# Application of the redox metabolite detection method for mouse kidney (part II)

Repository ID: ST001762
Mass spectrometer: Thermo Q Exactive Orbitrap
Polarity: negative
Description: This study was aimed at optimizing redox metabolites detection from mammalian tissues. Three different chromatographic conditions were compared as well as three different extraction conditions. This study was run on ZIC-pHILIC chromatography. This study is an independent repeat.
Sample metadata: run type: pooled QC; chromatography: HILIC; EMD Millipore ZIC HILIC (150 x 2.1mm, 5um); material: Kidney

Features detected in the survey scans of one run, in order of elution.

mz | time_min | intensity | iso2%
94.977 | 0.13 | 4.7e4 | -
125.024 | 0.15 | 5.4e4 | -
106.041 | 0.18 | 4.8e4 | -
96.977 | 0.38 | 2.4e5 | -
95.980 | 0.48 | 3.9e5 | -
232.924 | 0.48 | 4.8e4 | -
125.900 | 0.50 | 4.8e4 | -
135.971 | 0.53 | 5.4e5 | -
184.961 | 0.65 | 5.7e4 | -
135.971 | 0.73 | 5.6e5 | -
94.984 | 0.83 | 5.2e4 | -
170.082 | 0.85 | 5.5e4 | -
95.980 | 0.88 | 4.0e5 | -
96.977 | 0.88 | 2.8e5 | -
133.014 | 0.93 | 5.1e4 | -
135.971 | 0.98 | 5.6e5 | -
105.989 | 1.00 | 5.2e4 | -
173.118 | 1.00 | 5.1e4 | -
112.040 | 1.00 | 4.7e4 | -
94.984 | 1.03 | 5.4e4 | -
135.945 | 1.05 | 4.8e5 | -
94.993 | 1.05 | 1.1e5 | -
114.936 | 1.13 | 1.9e5 | -
163.076 | 1.13 | 4.9e4 | -
96.977 | 1.15 | 2.5e5 | -
95.980 | 1.18 | 4.0e5 | -
376.862 | 1.18 | 6.5e4 | -
222.915 | 1.18 | 5.8e4 | -
194.868 | 1.25 | 4.7e4 | -
86.000 | 1.33 | 3.3e5 | -
96.977 | 1.33 | 2.8e5 | -
146.966 | 1.33 | 1.7e5 | -
154.942 | 1.33 | 8.6e4 | -
297.917 | 1.35 | 5.8e4 | -
426.860 | 1.35 | 4.9e4 | -
292.192 | 1.38 | 6.6e4 | -
188.951 | 1.38 | 5.5e4 | -
187.061 | 1.40 | 5.1e4 | -
416.842 | 1.40 | 4.8e4 | -
122.967 | 1.43 | 3.8e5 | -
211.134 | 1.43 | 4.9e4 | -
114.936 | 1.45 | 2.1e5 | -
220.936 | 1.45 | 1.2e5 | -
169.087 | 1.45 | 9.2e4 | -
235.953 | 1.48 | 7.8e4 | -
125.900 | 1.48 | 6.5e4 | -
94.977 | 1.48 | 5.4e4 | -
76.970 | 1.58 | 5.5e5 | -
156.943 | 1.58 | 6.5e4 | -
280.903 | 1.58 | 6.5e4 | -
94.984 | 1.60 | 6.4e4 | -
260.928 | 1.63 | 6.8e4 | -
334.896 | 1.63 | 6.2e4 | -
194.868 | 1.65 | 4.8e4 | -
173.082 | 1.68 | 5.1e4 | -
94.977 | 1.70 | 6.3e4 | -
185.118 | 1.70 | 6.3e4 | -
114.936 | 1.73 | 2.2e5 | -
486.257 | 1.73 | 8.5e4 | -
592.365 | 1.73 | 6.6e4 | -
489.278 | 1.73 | 5.0e4 | -
163.076 | 1.73 | 4.7e4 | -
465.304 | 1.75 | 5.4e5 | -
817.506 | 1.75 | 4.2e5 | -
461.249 | 1.75 | 3.8e5 | -
773.537 | 1.75 | 3.7e5 | 28
909.553 | 1.75 | 3.5e5 | -
776.503 | 1.75 | 2.9e5 | -
819.520 | 1.75 | 2.7e5 | -
745.505 | 1.75 | 2.5e5 | -
771.521 | 1.75 | 2.3e5 | -
841.507 | 1.75 | 1.8e5 | -
793.507 | 1.75 | 1.7e5 | -
416.761 | 1.75 | 1.7e5 | -
769.506 | 1.75 | 1.7e5 | -
832.515 | 1.75 | 1.3e5 | -
833.520 | 1.75 | 1.1e5 | -
721.506 | 1.75 | 1.0e5 | -
485.249 | 1.75 | 8.2e4 | -
392.761 | 1.75 | 8.2e4 | -
367.358 | 1.75 | 7.2e4 | -
473.309 | 1.75 | 7.1e4 | -
791.490 | 1.75 | 6.1e4 | -
393.768 | 1.75 | 5.9e4 | -
83.060 | 1.75 | 5.4e4 | -
585.435 | 1.75 | 5.3e4 | -
459.294 | 1.77 | 3.8e5 | -
390.745 | 1.77 | 2.0e5 | -
806.501 | 1.78 | 4.5e5 | -
857.523 | 1.78 | 3.8e5 | -
462.256 | 1.78 | 3.4e5 | -
808.516 | 1.78 | 2.8e5 | -
881.523 | 1.78 | 2.7e5 | -
883.537 | 1.78 | 2.2e5 | -
786.537 | 1.78 | 1.9e5 | -
402.746 | 1.78 | 1.4e5 | -
475.264 | 1.78 | 8.6e4 | -
337.205 | 1.78 | 7.5e4 | -
474.256 | 1.78 | 7.3e4 | -
403.753 | 1.78 | 7.3e4 | -
